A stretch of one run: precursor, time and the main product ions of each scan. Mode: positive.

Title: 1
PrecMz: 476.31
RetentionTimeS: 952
mz_values: [105.034, 113.060, 133.086, 175.075, 177.112, 197.117, 225.043, 239.095, 241.143, 299.062]
intensity_values: [35, 98, 100, 15, 20, 19, 13, 14, 11, 14]

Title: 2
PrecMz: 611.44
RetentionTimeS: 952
mz_values: [133.086, 173.060, 227.200, 228.204, 239.095, 285.009, 285.112, 299.062, 355.070, 356.070]
intensity_values: [31, 20, 100, 17, 33, 57, 16, 33, 61, 24]

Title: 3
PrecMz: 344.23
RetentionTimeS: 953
mz_values: [89.060, 98.985, 133.086, 174.992, 176.989, 251.000, 252.997]
intensity_values: [12, 100, 9, 38, 8, 5, 3]

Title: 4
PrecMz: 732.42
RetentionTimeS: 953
mz_values: [105.034, 113.060, 114.063, 133.086, 173.060, 174.063, 239.127, 273.149, 301.144, 702.407]
intensity_values: [28, 100, 7, 28, 48, 6, 18, 6, 10, 8]

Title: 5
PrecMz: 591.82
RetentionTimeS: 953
mz_values: [133.086, 151.075, 165.073, 173.060, 239.095, 285.009, 285.112, 299.061, 355.070, 418.995]
intensity_values: [44, 20, 18, 20, 35, 100, 23, 41, 57, 16]

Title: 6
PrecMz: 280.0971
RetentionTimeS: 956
mz_values: [57.071, 90.948, 118.943, 136.953, 149.023, 150.027, 160.989, 177.005, 179.000, 180.003]
intensity_values: [17, 5, 32, 30, 100, 10, 30, 3, 71, 5]

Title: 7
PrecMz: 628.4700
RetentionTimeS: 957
mz_values: [133.086, 167.071, 173.060, 174.063, 177.113, 227.201, 228.204, 239.128, 241.143, 285.112]
intensity_values: [18, 4, 31, 4, 5, 100, 17, 4, 4, 5]

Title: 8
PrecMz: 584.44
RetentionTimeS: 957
mz_values: [133.086, 165.073, 167.070, 173.060, 177.112, 197.096, 227.200, 228.204, 241.086, 285.112]
intensity_values: [18, 4, 4, 21, 5, 4, 100, 16, 5, 10]

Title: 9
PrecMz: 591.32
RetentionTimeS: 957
mz_values: [133.086, 151.075, 165.073, 173.060, 239.095, 285.009, 285.112, 299.062, 355.070, 418.995]
intensity_values: [58, 20, 26, 25, 34, 100, 24, 43, 59, 19]

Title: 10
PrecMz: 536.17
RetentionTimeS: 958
mz_values: [113.060, 133.086, 149.045, 167.056, 285.112, 299.061, 300.062, 301.059, 344.976, 359.028]
intensity_values: [86, 19, 11, 26, 14, 100, 25, 12, 20, 12]

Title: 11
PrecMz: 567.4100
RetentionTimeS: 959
mz_values: [133.086, 151.075, 165.073, 173.060, 195.081, 227.200, 228.204, 241.086, 257.117, 285.112]
intensity_values: [45, 21, 22, 23, 14, 100, 15, 17, 13, 30]

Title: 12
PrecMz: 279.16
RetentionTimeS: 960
mz_values: [81.001, 109.032, 118.943, 136.953, 149.023, 150.027, 160.990, 177.005, 179.000, 180.003]
intensity_values: [9, 11, 15, 14, 71, 6, 42, 5, 100, 6]

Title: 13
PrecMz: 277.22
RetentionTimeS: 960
mz_values: [81.001, 109.032, 123.048, 149.023, 151.078, 158.994, 177.005, 193.125, 219.048, 249.188]
intensity_values: [19, 22, 4, 100, 4, 4, 8, 4, 3, 5]

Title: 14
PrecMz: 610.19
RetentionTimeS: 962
mz_values: [133.086, 167.056, 173.060, 227.200, 239.095, 285.009, 299.061, 355.070, 356.070, 418.995]
intensity_values: [34, 13, 28, 100, 35, 58, 37, 72, 21, 15]

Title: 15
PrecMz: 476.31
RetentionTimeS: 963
mz_values: [105.034, 113.060, 133.086, 167.055, 175.075, 177.112, 225.043, 236.149, 239.095, 299.062]
intensity_values: [26, 100, 97, 10, 10, 19, 12, 9, 14, 14]

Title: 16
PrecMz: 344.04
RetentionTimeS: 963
mz_values: [80.948, 89.060, 98.985, 101.024, 133.086, 174.992, 176.989, 177.112, 251.000, 252.997]
intensity_values: [3, 17, 100, 2, 12, 40, 8, 2, 5, 3]

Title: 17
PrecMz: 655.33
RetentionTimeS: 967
mz_values: [167.070, 173.060, 174.063, 175.076, 177.112, 217.086, 227.200, 228.204, 239.128, 241.143]
intensity_values: [8, 86, 11, 9, 11, 14, 100, 17, 9, 9]

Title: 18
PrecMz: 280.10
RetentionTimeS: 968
mz_values: [90.948, 118.943, 136.953, 149.023, 150.027, 160.989, 177.005, 179.000, 180.002, 197.011]
intensity_values: [3, 17, 16, 76, 7, 48, 4, 100, 7, 3]

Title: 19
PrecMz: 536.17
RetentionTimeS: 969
mz_values: [113.060, 114.063, 133.086, 151.076, 167.055, 243.101, 285.112, 299.062, 300.062, 344.976]
intensity_values: [100, 7, 19, 8, 16, 8, 11, 58, 15, 11]

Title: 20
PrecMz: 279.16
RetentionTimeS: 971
mz_values: [81.001, 109.032, 118.943, 136.953, 149.023, 150.027, 160.990, 177.005, 179.000, 180.002]
intensity_values: [9, 10, 16, 13, 68, 6, 43, 5, 100, 6]

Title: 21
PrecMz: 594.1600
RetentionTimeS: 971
mz_values: [133.086, 167.056, 239.094, 285.009, 286.010, 287.007, 299.061, 355.070, 356.070, 418.995]
intensity_values: [24, 15, 33, 100, 26, 16, 43, 48, 17, 15]

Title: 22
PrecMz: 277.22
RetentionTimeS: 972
mz_values: [81.001, 109.032, 123.048, 149.023, 151.078, 158.994, 177.005, 193.126, 219.048, 249.188]
intensity_values: [18, 22, 4, 100, 4, 4, 9, 4, 4, 5]

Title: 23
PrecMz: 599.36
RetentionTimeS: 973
mz_values: [133.086, 173.060, 177.113, 202.107, 227.200, 230.139, 243.101, 324.217, 371.217, 372.221]
intensity_values: [52, 22, 13, 44, 24, 17, 22, 43, 100, 21]

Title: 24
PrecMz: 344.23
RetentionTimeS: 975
mz_values: [80.948, 89.060, 98.985, 133.086, 174.992, 176.989, 251.000, 252.997]
intensity_values: [4, 11, 100, 9, 38, 8, 5, 3]

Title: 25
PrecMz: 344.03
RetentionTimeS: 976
mz_values: [89.060, 98.985, 133.086, 174.992, 176.989, 251.000, 252.997]
intensity_values: [14, 100, 10, 40, 8, 5, 3]

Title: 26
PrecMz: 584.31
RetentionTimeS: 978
mz_values: [133.086, 167.070, 173.060, 174.063, 175.076, 177.112, 217.086, 227.201, 228.204, 239.128]
intensity_values: [17, 5, 65, 8, 4, 5, 7, 100, 15, 4]

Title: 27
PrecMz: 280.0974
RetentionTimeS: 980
mz_values: [57.071, 90.948, 118.943, 136.953, 149.023, 150.027, 160.990, 177.005, 179.000, 180.003]
intensity_values: [16, 5, 33, 32, 100, 10, 32, 3, 73, 5]

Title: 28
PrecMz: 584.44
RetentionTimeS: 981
mz_values: [133.086, 167.070, 173.060, 174.063, 175.076, 177.113, 217.086, 227.201, 228.204, 239.128]
intensity_values: [20, 5, 76, 9, 4, 4, 8, 100, 17, 5]

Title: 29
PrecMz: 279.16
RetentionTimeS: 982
mz_values: [81.001, 109.032, 118.943, 136.953, 149.023, 150.027, 160.989, 177.005, 179.000, 180.003]
intensity_values: [10, 12, 15, 14, 80, 7, 43, 5, 100, 7]

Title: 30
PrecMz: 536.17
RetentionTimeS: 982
mz_values: [113.060, 133.086, 149.045, 167.056, 243.101, 299.062, 300.062, 301.059, 344.976, 359.028]
intensity_values: [92, 19, 11, 27, 12, 100, 25, 11, 20, 12]

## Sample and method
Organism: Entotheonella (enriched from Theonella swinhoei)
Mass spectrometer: Q Exactive
Preparation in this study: Whole sponge extracts and extracts of Entotheonella-enriched cell fractions from differential centrifugation; UPLC-MS/MS or nanoLC-MS/MS on a Q Exactive.
Title: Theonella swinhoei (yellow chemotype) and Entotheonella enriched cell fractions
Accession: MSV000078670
